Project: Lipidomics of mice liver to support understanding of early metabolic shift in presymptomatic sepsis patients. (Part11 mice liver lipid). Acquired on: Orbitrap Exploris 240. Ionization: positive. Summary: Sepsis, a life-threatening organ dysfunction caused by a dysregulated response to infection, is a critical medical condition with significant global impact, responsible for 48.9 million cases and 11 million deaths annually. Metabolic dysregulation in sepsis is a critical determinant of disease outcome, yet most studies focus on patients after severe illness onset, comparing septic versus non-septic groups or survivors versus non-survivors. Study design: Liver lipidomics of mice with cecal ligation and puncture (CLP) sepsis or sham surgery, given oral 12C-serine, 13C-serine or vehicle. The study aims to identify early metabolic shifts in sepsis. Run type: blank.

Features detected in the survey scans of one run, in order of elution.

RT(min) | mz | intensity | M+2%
13.09 | 953.582 | 5.9e4 | -
13.10 | 760.464 | 1.6e5 | -
13.10 | 796.417 | 1.2e5 | -
13.10 | 761.809 | 1.1e5 | -
13.10 | 708.200 | 9.6e4 | -
13.10 | 893.545 | 8.1e4 | -
13.11 | 716.438 | 1.4e5 | -
13.11 | 483.409 | 9.9e4 | -
13.11 | 332.331 | 9.8e4 | -
13.11 | 565.354 | 9.7e4 | -
13.11 | 1034.677 | 8.9e4 | -
13.11 | 628.385 | 8.2e4 | -
13.11 | 513.419 | 8.0e4 | -
13.11 | 980.594 | 7.9e4 | -
13.12 | 382.316 | 1.3e5 | -
13.12 | 936.569 | 1.1e5 | -
13.12 | 934.027 | 1.0e5 | -
13.12 | 690.502 | 1.0e5 | -
13.13 | 767.313 | 1.6e5 | -
13.13 | 837.288 | 1.5e5 | -
13.13 | 661.496 | 1.1e5 | -
13.14 | 1068.044 | 2.0e5 | -
13.14 | 868.644 | 1.7e5 | -
13.14 | 784.242 | 1.3e5 | -
13.14 | 797.082 | 1.2e5 | -
13.15 | 228.105 | 2.1e5 | -
13.15 | 727.712 | 2.0e5 | -
13.15 | 898.165 | 2.0e5 | -
13.15 | 558.422 | 1.5e5 | -
13.16 | 528.411 | 2.1e5 | -
13.16 | 848.516 | 1.8e5 | -
13.16 | 600.468 | 1.7e5 | -
13.16 | 1053.530 | 1.6e5 | -
13.16 | 718.039 | 1.5e5 | -
13.17 | 739.885 | 2.0e5 | -
13.17 | 782.238 | 1.9e5 | -
13.17 | 396.332 | 1.8e5 | -
13.17 | 572.437 | 1.7e5 | -
13.19 | 701.193 | 2.1e5 | -
13.19 | 440.358 | 1.9e5 | -
13.19 | 756.182 | 1.8e5 | -
13.19 | 909.237 | 1.8e5 | -
13.19 | 857.839 | 1.7e5 | -
13.19 | 851.622 | 1.5e5 | -
13.20 | 755.056 | 1.7e5 | -
13.20 | 1014.250 | 1.5e5 | -
13.21 | 794.248 | 2.0e5 | -
13.21 | 584.474 | 2.0e5 | -
13.21 | 1007.727 | 1.8e5 | -
13.22 | 662.832 | 2.0e5 | -
13.22 | 741.260 | 1.8e5 | -
13.23 | 897.664 | 2.1e5 | -
13.23 | 779.073 | 1.9e5 | -
13.25 | 1053.280 | 2.0e5 | -
13.38 | 725.542 | 2.0e5 | -
13.38 | 933.689 | 1.4e5 | -
13.39 | 873.769 | 2.1e5 | -
13.39 | 1111.574 | 1.9e5 | -
13.40 | 814.776 | 2.1e5 | -
13.40 | 790.253 | 1.8e5 | -
13.40 | 1082.302 | 1.8e5 | -
13.40 | 1270.688 | 1.5e5 | -
13.42 | 1300.460 | 1.5e5 | -
13.42 | 203.081 | 1.1e5 | -
13.43 | 639.659 | 2.1e5 | -
13.43 | 916.083 | 2.1e5 | -
13.43 | 1314.219 | 1.9e5 | -
13.43 | 750.995 | 1.9e5 | -
13.43 | 1329.231 | 1.8e5 | -
13.43 | 793.142 | 1.7e5 | -
13.43 | 1300.711 | 1.6e5 | -
13.43 | 706.495 | 1.5e5 | -
13.43 | 766.409 | 1.2e5 | -
13.43 | 979.764 | 1.2e5 | -
13.43 | 872.483 | 1.2e5 | -
13.44 | 1285.199 | 2.1e5 | -
13.44 | 742.127 | 2.0e5 | -
13.44 | 750.706 | 1.8e5 | -
13.44 | 1078.999 | 1.8e5 | -
13.44 | 758.999 | 1.8e5 | -
13.44 | 1067.392 | 1.5e5 | -
13.44 | 464.374 | 1.3e5 | -
13.45 | 742.273 | 1.7e5 | -
13.45 | 1343.490 | 1.6e5 | -
13.45 | 1066.591 | 1.5e5 | -
13.45 | 794.587 | 1.4e5 | -
13.45 | 775.295 | 1.2e5 | -
13.45 | 1074.306 | 1.1e5 | -
13.45 | 1034.823 | 8.6e4 | -
13.46 | 1358.003 | 1.8e5 | -
13.46 | 1102.218 | 1.8e5 | -
13.46 | 775.438 | 1.6e5 | -
13.46 | 1358.251 | 1.6e5 | -
13.46 | 792.589 | 1.5e5 | -
13.46 | 891.830 | 1.4e5 | -
13.46 | 1078.198 | 1.4e5 | -
13.47 | 911.178 | 2.2e5 | -
13.47 | 930.861 | 2.1e5 | -
13.47 | 1078.800 | 2.1e5 | -
13.47 | 1113.825 | 2.0e5 | -
13.47 | 873.150 | 1.7e5 | -
13.47 | 783.730 | 1.6e5 | -
13.47 | 1328.982 | 1.6e5 | -
13.47 | 1358.754 | 1.2e5 | -
13.47 | 800.742 | 1.2e5 | -
13.48 | 783.874 | 2.0e5 | -
13.48 | 1113.225 | 2.0e5 | -
13.48 | 1372.512 | 1.9e5 | -
13.48 | 792.452 | 1.9e5 | -
13.48 | 1136.642 | 1.8e5 | -
13.48 | 965.783 | 1.7e5 | -
13.48 | 759.141 | 1.6e5 | -
13.48 | 816.896 | 1.5e5 | -
13.48 | 1387.275 | 1.5e5 | -
13.48 | 1387.524 | 1.5e5 | -
13.48 | 800.598 | 1.4e5 | -
13.48 | 931.193 | 1.4e5 | -
13.48 | 695.018 | 1.3e5 | -
13.48 | 1373.013 | 1.2e5 | -
13.48 | 983.716 | 1.0e5 | -
13.48 | 707.496 | 1.0e5 | -
13.48 | 640.588 | 1.0e5 | -
13.48 | 408.368 | 1.0e5 | -
13.48 | 340.864 | 7.6e4 | -
13.48 | 993.816 | 7.6e4 | -
13.48 | 294.878 | 7.1e4 | -
13.48 | 609.381 | 7.0e4 | -
13.49 | 921.018 | 2.0e5 | -
13.49 | 418.880 | 1.6e5 | -
13.49 | 1113.025 | 1.6e5 | -
13.49 | 447.346 | 1.4e5 | -
13.49 | 808.891 | 1.4e5 | -
13.49 | 1372.763 | 1.4e5 | -
13.49 | 950.541 | 1.3e5 | -
13.49 | 800.167 | 1.2e5 | -
13.49 | 767.064 | 1.1e5 | -
13.49 | 970.739 | 7.8e4 | -
13.49 | 849.630 | 7.2e4 | -
13.49 | 776.233 | 6.9e4 | -
13.50 | 570.435 | 2.2e5 | -
13.50 | 825.475 | 2.1e5 | -
13.50 | 1124.832 | 2.1e5 | -
13.50 | 1148.050 | 2.0e5 | -
13.50 | 1159.657 | 2.0e5 | -
13.50 | 1171.266 | 1.9e5 | -
13.50 | 1148.252 | 1.9e5 | -
13.50 | 950.040 | 1.6e5 | -
13.50 | 817.183 | 1.5e5 | -
13.50 | 940.200 | 1.3e5 | -
13.50 | 731.674 | 1.3e5 | -
13.50 | 475.414 | 1.3e5 | -
13.50 | 920.853 | 1.3e5 | -
13.50 | 1136.242 | 1.3e5 | -
13.50 | 811.102 | 1.2e5 | -
13.50 | 817.040 | 1.2e5 | -
13.50 | 226.891 | 1.1e5 | -
13.50 | 799.591 | 9.8e4 | -
13.50 | 739.053 | 8.9e4 | -
13.50 | 1021.847 | 8.5e4 | -
13.50 | 803.589 | 8.4e4 | -
13.50 | 372.102 | 7.9e4 | -
13.50 | 714.587 | 7.7e4 | -
13.51 | 1136.842 | 2.0e5 | -
13.51 | 1159.858 | 1.9e5 | -
13.51 | 825.616 | 1.9e5 | -
13.51 | 724.420 | 1.8e5 | -
13.51 | 1125.236 | 1.8e5 | -
13.51 | 960.047 | 1.8e5 | -
13.51 | 959.881 | 1.6e5 | -
13.51 | 809.035 | 1.4e5 | -
13.51 | 969.891 | 1.3e5 | -
13.51 | 992.812 | 1.3e5 | -
13.51 | 1194.484 | 1.0e5 | -
13.51 | 926.687 | 9.4e4 | -
13.51 | 985.238 | 7.8e4 | -
13.52 | 988.902 | 1.9e5 | -
13.52 | 1160.061 | 1.9e5 | -
13.52 | 850.208 | 1.6e5 | -
13.52 | 1160.259 | 1.5e5 | -
13.52 | 1148.449 | 1.4e5 | -
13.52 | 842.057 | 1.3e5 | -
13.52 | 1171.866 | 1.3e5 | -
13.52 | 1183.075 | 1.3e5 | -
13.52 | 988.731 | 1.3e5 | -
13.52 | 1171.467 | 1.3e5 | -
13.52 | 978.892 | 1.2e5 | -
13.52 | 989.235 | 1.0e5 | -
13.52 | 1008.417 | 9.5e4 | -
13.52 | 549.415 | 9.5e4 | -
13.52 | 950.726 | 9.4e4 | -
13.52 | 979.058 | 9.2e4 | -
13.52 | 1075.306 | 7.8e4 | -
13.52 | 1445.565 | 7.7e4 | -
13.53 | 850.348 | 2.0e5 | -
13.53 | 998.575 | 1.7e5 | -
13.53 | 1008.082 | 1.5e5 | -
13.53 | 746.058 | 1.3e5 | -
13.53 | 969.386 | 1.2e5 | -
13.53 | 1206.693 | 8.9e4 | -
13.53 | 743.546 | 8.8e4 | -
